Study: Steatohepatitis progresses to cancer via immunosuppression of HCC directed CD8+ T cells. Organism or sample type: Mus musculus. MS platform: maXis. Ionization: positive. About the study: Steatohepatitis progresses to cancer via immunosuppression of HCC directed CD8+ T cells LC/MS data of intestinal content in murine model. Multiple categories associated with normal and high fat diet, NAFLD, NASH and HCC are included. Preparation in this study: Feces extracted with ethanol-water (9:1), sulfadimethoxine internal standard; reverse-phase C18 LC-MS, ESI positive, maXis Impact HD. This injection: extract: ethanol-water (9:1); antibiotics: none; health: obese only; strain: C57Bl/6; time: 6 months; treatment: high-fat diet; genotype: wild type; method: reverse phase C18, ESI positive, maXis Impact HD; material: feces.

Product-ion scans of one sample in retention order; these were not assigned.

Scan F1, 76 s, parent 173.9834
# Strong [over 30%]
132.9584	155.9729	173.9837
# Medium [5 to 30%]
81.0170	86.0948	100.0811	127.0501	128.0440	133.0035	142.9505	146.9890	149.0057	149.0546	150.9667	156.9722	158.0201	161.0525	166.0844

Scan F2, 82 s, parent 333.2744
# Strong [over 30%]
331.2564	333.2779
# Medium [5 to 30%]
129.1060	130.0661	149.0597	157.1326	164.9853	170.0768	217.0004	225.1475	241.1489	257.0696	262.9828	272.1076	275.0753	290.0710	331.0854	331.6940

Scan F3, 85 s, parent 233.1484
# Strong [over 30%]
233.1506
# Medium [5 to 30%]
98.9773	100.9717	119.0803	144.9782	155.9721	162.9683	173.0882	174.9698	187.1462	188.1266	191.0238	192.9728	210.1256	210.9693	214.9957	215.0972	215.1409

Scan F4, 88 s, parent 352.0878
# Strong [over 30%]
112.0505	322.0558
# Medium [5 to 30%]
95.0870	113.9712	170.0588	173.9887	239.9973	241.0488	263.2267	272.1084	276.0126	276.9470	278.0654	304.0461	307.1394	327.1609	329.1795	349.9921

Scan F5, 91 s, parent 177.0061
# Strong [over 30%]
98.9734	131.0873	158.9951	159.0328	159.9694
# Medium [5 to 30%]
84.9630	116.1037	119.0141	119.0417	122.0635	129.0992	130.0853	130.9975	133.0281	144.0816	157.9735	158.9690	167.0763

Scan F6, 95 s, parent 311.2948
# Strong [over 30%]
213.1243	265.2512	278.1823	311.2912
# Medium [5 to 30%]
96.0458	111.0828	121.1028	129.1038	135.1136	149.1337	193.1332	204.0829	247.2428	250.1238	263.2358	294.1779	296.1999	309.2832

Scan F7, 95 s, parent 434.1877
# Strong [over 30%]
434.1879
# Medium [5 to 30%]
169.0942	201.0681	323.1515	392.1752
# Weak [up to 5%]
127.0851	137.0451	138.0460	159.0567	235.0545	257.1911	271.1534	272.1374	289.1688	306.1283	368.2328	417.1652	432.2124

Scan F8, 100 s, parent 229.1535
# Strong [over 30%]
229.1508
# Medium [5 to 30%]
84.0798	84.9604	86.0952	116.0714	129.1023	137.0639	138.0639	156.0798	158.0914	170.0591	170.0770	172.0079	210.7851	212.0906	212.1257	219.0588	224.8861

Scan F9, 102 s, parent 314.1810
# Strong [over 30%]
152.0553	314.1835
# Medium [5 to 30%]
116.0685	117.0747	135.0301	136.0789	142.0978	151.0416	153.0691	171.1244	173.0910	183.1108	200.1758	213.1194	213.8046	217.1186	255.1324	312.6665

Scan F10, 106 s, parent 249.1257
# Strong [over 30%]
84.0465	86.0961	104.0537	110.0714	120.0816	126.9760	129.1067	130.0013	132.0122	136.0786	142.0559	147.1157	155.1198	184.0409	201.1216	220.0699	230.0439	232.0534

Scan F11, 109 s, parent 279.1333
# Strong [over 30%]
86.0962	104.0532	116.0693	125.0297	136.0745	146.0717	149.0703	158.0554	175.0865	200.0695	200.1064	202.0477	220.0972	221.0913	255.1447	263.1010	277.1100	279.1359

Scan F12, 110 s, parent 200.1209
# Strong [over 30%]
200.1190
# Medium [5 to 30%]
98.9766	116.9828	132.1055	137.1042	140.0727	141.9534	147.1118	157.9893	158.0141	159.9710	168.0787	168.1160	175.9792	181.0530	181.0934	185.0747	195.0117

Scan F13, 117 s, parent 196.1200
# Strong [over 30%]
120.0791	155.9731	173.9829	196.1205
# Medium [5 to 30%]
84.0828	86.0945	93.0359	103.0564	105.0435	121.0812	129.0987	135.0873	141.1023	147.1111	150.9679	153.9764	156.0720	177.1156

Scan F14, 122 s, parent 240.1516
# Strong [over 30%]
134.0980	240.1515
# Medium [5 to 30%]
110.0713	116.0691	130.0839	146.0487	148.0569	150.0516	154.0964	166.0602	179.0674	185.0520	217.0910	218.9887	223.0957	226.1169	228.1747	231.0608

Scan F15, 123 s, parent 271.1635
# Strong [over 30%]
271.1649
# Medium [5 to 30%]
127.0853	154.0840	155.0870	215.1333	264.1678
# Weak [up to 5%]
110.0685	111.0788	116.0740	125.0739	155.1085	175.0491	183.0691	183.1122	215.0029	229.0385	255.2059	259.1370

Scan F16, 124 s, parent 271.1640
# Strong [over 30%]
271.1639
# Medium [5 to 30%]
83.0873	121.0647	123.0428	127.0337	129.0970	144.0861	148.9381	181.0976	181.1250	234.1292	236.1416	238.1093	256.7629	261.1421	264.1832
# Weak [up to 5%]
86.0999	165.1615

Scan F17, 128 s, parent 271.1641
# Strong [over 30%]
271.1637
# Medium [5 to 30%]
84.0400	84.0813	114.0470	129.1012	136.0743	141.0648	143.1174	225.1235	237.1397
# Weak [up to 5%]
90.0767	128.0674	144.0990	163.0725	181.0954	198.0433	253.1197	259.0797

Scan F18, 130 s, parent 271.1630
# Strong [over 30%]
225.1238	271.1648
# Medium [5 to 30%]
86.1006	98.0942	120.0769	131.1196	137.0771	146.0372	154.0883	159.0756	164.0685	174.9917	177.0440	187.0770	220.1047	224.1195	247.1856	254.1551

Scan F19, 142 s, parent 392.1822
# Strong [over 30%]
245.1131	392.1799
# Medium [5 to 30%]
116.0740	120.0798	195.1025	211.1433	217.1321	225.1181	243.1104	244.1314	249.1335	261.1616	277.1234	285.0914	295.1389	342.1646	373.1871	390.1468

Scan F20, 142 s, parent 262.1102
# Strong [over 30%]
95.0885	116.0712	120.0770	141.0669	211.8675	256.1107	262.1111
# Medium [5 to 30%]
84.0447	97.0983	123.1152	130.0486	136.0736	140.1106	165.0367	226.7756	227.1417	240.0851	240.7457

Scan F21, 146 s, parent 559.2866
# Strong [over 30%]
175.0859	226.1131	227.1003	243.1490	288.1694	316.1685	444.2214	559.2834
# Medium [5 to 30%]
116.0692	157.0778	176.0942	185.0680	244.1298	270.1618	289.1733	445.2321	478.2367	557.2822

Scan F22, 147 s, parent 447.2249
# Strong [over 30%]
447.2226
# Medium [5 to 30%]
84.0444	129.1016	146.0582	173.1297	215.1375	229.1288	233.1197	233.1399	273.0461	316.1667	317.1312	350.1673	406.1443	424.1050	445.1590	445.2076	445.2480

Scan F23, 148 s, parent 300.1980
# Strong [over 30%]
300.1985
# Medium [5 to 30%]
86.0958	123.1162	126.0894	130.0659	155.0773	176.0964	193.1376	202.1084	216.1222	224.0607	227.1372	241.0792	245.1486	246.1497	250.1487	263.0905	282.1136

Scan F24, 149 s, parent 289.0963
# Strong [over 30%]
289.0941
# Medium [5 to 30%]
119.0609	121.1062	128.0781	129.1035	137.1126	143.0034	166.0654	169.0990	174.0924	175.1104	193.1385	224.1533	258.8361	270.1675	270.1939	272.1898	273.1892

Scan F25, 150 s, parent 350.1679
# Strong [over 30%]
350.1681
# Medium [5 to 30%]
86.0969	116.0670	122.0280	123.0558	132.0829	194.1204	207.1107	209.1481	215.1407	233.1604	236.1400	237.0869	244.1353	290.1400	334.1313	335.1240	348.1622

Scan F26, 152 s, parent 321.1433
# Strong [over 30%]
125.0964	129.1006	143.1064	319.1405	321.1404
# Medium [5 to 30%]
116.0686	120.0786	122.0589	134.0337	144.1153	157.0986	168.0690	170.0568	179.0889	190.0764	211.1137	237.1227	273.1050

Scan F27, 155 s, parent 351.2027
# Strong [over 30%]
229.1570	351.1992
# Medium [5 to 30%]
116.0691	118.0871	123.0562	124.0763	129.1028	130.0863	136.0756	176.1187	208.1440	212.1064	230.1206	239.1219	297.1833	332.1537	349.1378	349.1898

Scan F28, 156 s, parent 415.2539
# Strong [over 30%]
89.0629	133.0846	177.1103	202.1062	413.2750	415.2528
# Medium [5 to 30%]
86.0975	116.0690	123.1135	129.1024	215.1501	216.1253	269.1190	307.1547	360.1990	371.2432	382.2038	413.7508

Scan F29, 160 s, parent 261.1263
# Strong [over 30%]
261.1279
# Medium [5 to 30%]
84.0799	86.0947	102.0381	123.1170	130.0610	139.1096	153.0672	172.0768	192.1553	195.0228	207.1033	215.1185	221.0162	221.1115	227.0854	232.1875	245.1530

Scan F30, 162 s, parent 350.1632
# Strong [over 30%]
350.1645
# Medium [5 to 30%]
86.0966	103.0523	116.0711	120.0746	132.0117	177.0731	207.0786	212.0984	213.0899	230.1193	234.1243	243.0949	257.1207	277.1822	313.1888	331.2194	332.1566

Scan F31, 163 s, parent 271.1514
# Strong [over 30%]
271.1493
# Medium [5 to 30%]
97.0635	112.0813	116.0705	117.0709	120.0792	124.0834	129.0742	131.0619	140.0691	143.0946	159.0721	164.0749	171.1166	203.0545	211.1398	254.2235	269.2516

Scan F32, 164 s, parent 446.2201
# Strong [over 30%]
86.0968	120.0809	129.1066	136.0740	186.0605	410.1921	428.2126	444.2705	446.2249
# Medium [5 to 30%]
117.0760	131.0819	193.0559	211.1422	236.0744	245.1277	259.1673	268.0706	433.2762

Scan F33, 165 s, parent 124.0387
# Strong [over 30%]
124.0386
# Medium [5 to 30%]
99.9422

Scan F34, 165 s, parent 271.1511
# Strong [over 30%]
271.1499
# Medium [5 to 30%]
84.9094	86.0833	91.0536	109.1027	120.0791	143.0876	152.0883	156.1273	163.1403	175.0865	189.0922	201.0332	205.1718	238.0757	247.0760	258.0916	261.1302

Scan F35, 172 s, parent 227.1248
# Strong [over 30%]
227.1240
# Medium [5 to 30%]
84.0894	86.0935	96.1342	99.0433	107.0470	119.0814	121.0972	129.0718	144.0626	158.0095	159.0261	163.1113	167.0412	168.0188	183.1174	208.1306	209.1160

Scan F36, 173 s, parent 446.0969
# Strong [over 30%]
446.0966
# Medium [5 to 30%]
84.0782	86.1009	120.0108	120.0785	122.0237	135.1156	149.1313	151.9833	153.9995	187.1431	195.1355	211.1406	315.1084	325.2303	328.1364	400.0967	444.2307

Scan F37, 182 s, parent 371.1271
# Strong [over 30%]
166.0852	291.1680
# Medium [5 to 30%]
116.0735	148.0764	167.0898	200.0386	273.1597	292.1723	317.2134	367.0728	369.1839	369.2223	371.1254
# Weak [up to 5%]
109.1028	228.1283	233.0930	279.2080	369.1337

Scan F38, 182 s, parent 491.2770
# Strong [over 30%]
145.0600	491.2801
# Medium [5 to 30%]
263.1413	489.1779	489.2697
# Weak [up to 5%]
86.0947	116.0347	116.0707	129.0999	146.0609	162.0253	169.1364	225.1309	309.2048	329.2121	409.1968	488.2504	489.3658

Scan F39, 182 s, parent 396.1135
# Strong [over 30%]
146.0247	396.1155
# Medium [5 to 30%]
81.0705	143.0877	169.0972	173.0945	173.1287	225.1135	227.1237	229.1161	259.0973	263.1323	314.1570	315.1565	376.1733	378.0988	381.2699	394.2147

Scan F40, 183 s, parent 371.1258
# Strong [over 30%]
166.0850	291.1710
# Medium [5 to 30%]
84.0836	136.0781	148.0772	167.0854	208.0630	228.0344	238.1700	250.1106	269.1883	273.1614	292.1797	332.0963	351.2199	353.1987	369.1974	369.2356

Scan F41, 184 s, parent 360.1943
# Strong [over 30%]
229.1538	360.1915
# Medium [5 to 30%]
84.0831	104.0524	116.0710	132.1005	183.1065	199.1542	201.1082	211.1090	214.1424	221.1131	226.9870	228.0809	229.1056	230.1587	312.1872	358.2301

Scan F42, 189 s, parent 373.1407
# Strong [over 30%]
168.1010	293.1841
# Medium [5 to 30%]
108.0815	150.0908	166.0855	169.1033	275.1778	294.1874	373.1461
# Weak [up to 5%]
116.0715	151.0936	159.0905	181.0838	243.1314	291.1609	292.1729	293.1202	371.2458

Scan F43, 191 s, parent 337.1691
# Strong [over 30%]
337.1706
# Medium [5 to 30%]
89.0591	99.0783	133.0842	145.0979	166.0644	168.0991	178.0868	187.1421	210.1248	233.0776	240.1095	249.0932	303.1672	315.6709	329.1824	335.1397	335.1681

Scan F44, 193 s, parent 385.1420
# Strong [over 30%]
180.1009	303.1698
# Medium [5 to 30%]
116.0702	124.0741	126.0540	245.1300	304.1741	383.2082
# Weak [up to 5%]
86.0997	132.0999	149.1301	155.0704	226.1597	237.1509	239.0720	260.0633	273.1206	305.1782

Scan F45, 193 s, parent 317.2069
# Strong [over 30%]
116.0715	299.1978	317.2116
# Medium [5 to 30%]
117.0733	133.1731	169.0865	174.0918	199.1199	214.1709	243.0875	244.1702	245.1564	253.1871	271.0852	281.1773	282.2002	298.1594	300.1959

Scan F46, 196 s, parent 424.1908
# Strong [over 30%]
180.1022	303.1673
# Medium [5 to 30%]
86.0976	124.0764	125.0755	130.0485	168.1404	169.0909	181.1039	196.1316	293.2115	304.1681	377.1411	402.9764	408.2067	422.1757	422.2531	424.1963

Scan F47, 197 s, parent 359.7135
# Strong [over 30%]
86.0950	89.0610	93.0699	102.0661	133.0871	166.0858	183.0954	199.1786	200.1035	227.1759	279.1485	285.0956	340.1724	340.2223	350.1588	351.1966	352.2043	358.2033

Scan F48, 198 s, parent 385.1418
# Strong [over 30%]
180.1005	303.1668
# Medium [5 to 30%]
124.0744	181.1024	211.1411	245.1277	304.1725	365.1865	365.2433	368.2298	383.1602	383.2045	383.2495
# Weak [up to 5%]
116.0679	131.0930	229.1456	273.1158	313.1830

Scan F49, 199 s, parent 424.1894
# Strong [over 30%]
180.1005	303.1707
# Medium [5 to 30%]
124.0767	153.0922	188.0667	210.0554	249.1503	251.1605	289.1791	303.1190	304.1716	327.1366	387.2507	388.2485	407.2450	422.1957	422.2719
# Weak [up to 5%]
116.0679

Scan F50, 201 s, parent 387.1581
# Strong [over 30%]
180.1011	305.1852
# Medium [5 to 30%]
181.1051	384.7061	385.2155
# Weak [up to 5%]
116.0688	120.0812	126.0897	129.1051	134.0974	245.1322	273.1273	303.1716	306.1915	307.1895	353.1935	365.0614	371.2693

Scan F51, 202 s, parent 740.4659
# Strong [over 30%]
464.2358	740.4653
# Medium [5 to 30%]
86.0985	87.0463	89.0613	133.0855	177.1121	221.1353	367.1768	465.2392	723.4350	724.4290
# Weak [up to 5%]
90.0648	134.0900	321.1783	464.1775	465.1883	724.4961

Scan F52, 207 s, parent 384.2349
# Strong [over 30%]
89.0605	133.0833	155.0985	177.1156
# Medium [5 to 30%]
124.0791	161.0938	180.1031	199.1242	213.1218	221.1369	251.1985	261.1369	286.1047	365.1818	365.2362	382.1816	382.2278	384.2388

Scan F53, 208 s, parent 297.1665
# Strong [over 30%]
297.1642
# Medium [5 to 30%]
135.1236	140.1070	141.9120	145.0980	180.0706	192.0961	207.1440	222.9938	225.1937	257.0706	261.1457	279.1626
# Weak [up to 5%]
87.0994	105.0667	120.0743	161.1366	243.2186

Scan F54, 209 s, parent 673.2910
# Strong [over 30%]
343.1656	344.1720	673.2921
# Medium [5 to 30%]
285.1565	299.1757	345.1812	385.2188	469.2620	548.2059	671.3645
# Weak [up to 5%]
129.1008	345.1729	389.1410	397.1669	404.1736	468.2515	670.3642	671.3369

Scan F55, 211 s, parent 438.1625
# Strong [over 30%]
438.1641
# Medium [5 to 30%]
177.0902	183.1495	323.0954	341.1156	369.2418	387.2509	420.1542	420.2312	421.1479	436.2327
# Weak [up to 5%]
92.0461	167.0682	256.1129	269.1861	307.0974	357.1874	376.1625

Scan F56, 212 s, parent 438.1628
# Strong [over 30%]
438.1611
# Medium [5 to 30%]
157.0997	171.1124	180.1009	197.0974	227.1121	229.1495	285.0935	285.1819	287.1982	323.1031	326.2165	339.4186	377.1369	417.6505	420.1529	435.1881	436.2470

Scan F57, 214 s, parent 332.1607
# Strong [over 30%]
213.1289	332.1596
# Medium [5 to 30%]
131.0851	186.1047	212.0934	215.1332	226.1691	232.0851	236.1280	271.1954	294.2137	295.1712	297.1765	303.2380	315.1608	315.1935	330.1253	330.2699

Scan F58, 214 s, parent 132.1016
# Strong [over 30%]
86.0977	132.1032
# Medium [5 to 30%]
113.9613	122.0127	122.0242

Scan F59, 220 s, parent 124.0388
# Strong [over 30%]
124.0396
# Weak [up to 5%]
113.9622

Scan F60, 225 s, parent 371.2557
# Strong [over 30%]
369.2244	371.2526
# Medium [5 to 30%]
119.0843	135.0799	147.1150	157.0986	158.1227	173.0947	173.1453	205.1217	282.1418	292.2085	311.1433	333.2218	335.2195	336.2256	353.2474	357.1346

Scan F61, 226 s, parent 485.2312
# Strong [over 30%]
203.0479	485.2297
# Medium [5 to 30%]
100.0222	157.0409	204.0497	205.0413	289.1772	290.1798
# Weak [up to 5%]
84.0795	144.0752	317.1535	336.1471	345.1369	461.2658	467.2364	469.2773	483.2802	483.3235

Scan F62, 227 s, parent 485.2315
# Strong [over 30%]
203.0475	485.2326
# Medium [5 to 30%]
100.0232	204.0471	205.0465	243.0785	483.2662	483.3047
# Weak [up to 5%]
110.0696	135.0793	227.1347	229.0960	261.0823	285.0980	295.2268	349.1310	476.2482	483.2138

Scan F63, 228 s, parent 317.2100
# Strong [over 30%]
133.0973	135.1151	143.0833	166.0860	273.1737	281.1926	299.2019	300.2043	317.2077
# Medium [5 to 30%]
105.0708	145.1004	147.1183	149.0943	155.0832	194.0784	245.1623	253.1897	315.1385

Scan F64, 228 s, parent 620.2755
# Strong [over 30%]
217.1338	245.1284	620.2773
# Medium [5 to 30%]
116.0683	121.0644	169.0943	185.0904	233.0945	261.0963	335.1399	340.1302	341.1340	360.1824	505.2075	506.2183	567.3275	602.2578	618.2655

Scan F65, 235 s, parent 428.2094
# Strong [over 30%]
146.0275	428.2115
# Medium [5 to 30%]
100.0223	103.9614	135.0446	147.0306	147.1196	204.0704	219.1324	287.2056	293.2085	309.2128	313.1808	330.1047	353.1615	391.2023	397.1527	426.2495

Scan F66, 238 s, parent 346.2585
# Strong [over 30%]
346.2604
# Medium [5 to 30%]
109.0998	133.1031	142.1227	157.1010	160.1284	161.1338	173.1321	181.1228	207.1806	273.1870	275.1917	293.2116	309.2079	326.1866	329.2277	343.1107	344.2536

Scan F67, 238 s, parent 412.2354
# Strong [over 30%]
277.2122	279.2304	295.2240	410.2356
# Medium [5 to 30%]
95.0856	125.0970	137.1335	161.1167	170.8007	179.1435	180.1575	215.1408	272.1894	280.2378	311.1580	359.1932	374.2784	410.2686

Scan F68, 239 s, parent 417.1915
# Strong [over 30%]
319.2241	399.1812
# Medium [5 to 30%]
125.1026	167.1063	181.1193	195.0994	242.0659	299.1366	301.2130	317.2092	320.2266	335.2153	341.2501	397.1667	397.2652	401.1910	415.2702	417.1862

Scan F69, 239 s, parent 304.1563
# Strong [over 30%]
304.1581
# Medium [5 to 30%]
86.0079	115.0723	119.0843	132.0093	135.0813	154.1234	155.1252	202.1087	212.1104	232.1259	238.1113	252.1994	258.1069	258.1527	286.8137	287.1322	287.2387

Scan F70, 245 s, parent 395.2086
# Strong [over 30%]
171.1000	189.1092	277.2174	295.2250	393.2281
# Medium [5 to 30%]
125.0953	135.1145	147.1147	155.1075	181.0837	201.1126	245.1232	246.1401	267.1201	275.2023	359.2187	375.2261	395.2142

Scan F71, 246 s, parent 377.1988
# Strong [over 30%]
171.1030	189.1145	209.1172	227.1308	245.1356	277.2160	295.2236
# Medium [5 to 30%]
113.0609	121.0998	125.0979	135.0812	139.1118	161.1337	163.1096	179.1418	204.1850	278.2171	375.2151

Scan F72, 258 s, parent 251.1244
# Strong [over 30%]
251.1228
# Medium [5 to 30%]
127.0393	137.0572	137.9660	163.0530	165.1100	168.1064	169.0914	177.0877	192.0203	202.1086	203.1473	215.0891	222.1015	231.1734	238.0887	241.0439	241.1291

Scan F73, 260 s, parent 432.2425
# Strong [over 30%]
432.2440
# Medium [5 to 30%]
228.1053	289.1955	293.2102	317.2131	335.1907	335.2225	351.2094	395.2395	430.2391
# Weak [up to 5%]
183.1111	221.1182	235.1262	301.2163	308.1076	318.1372	353.1644	414.2342

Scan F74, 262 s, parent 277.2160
# Strong [over 30%]
277.2173
# Medium [5 to 30%]
93.0708	95.0869	99.0805	107.0948	109.1009	121.1015	124.0737	129.0720	133.1034	145.1017	149.1337	171.1097	175.1392	213.0809	259.2041	265.9659	275.1951
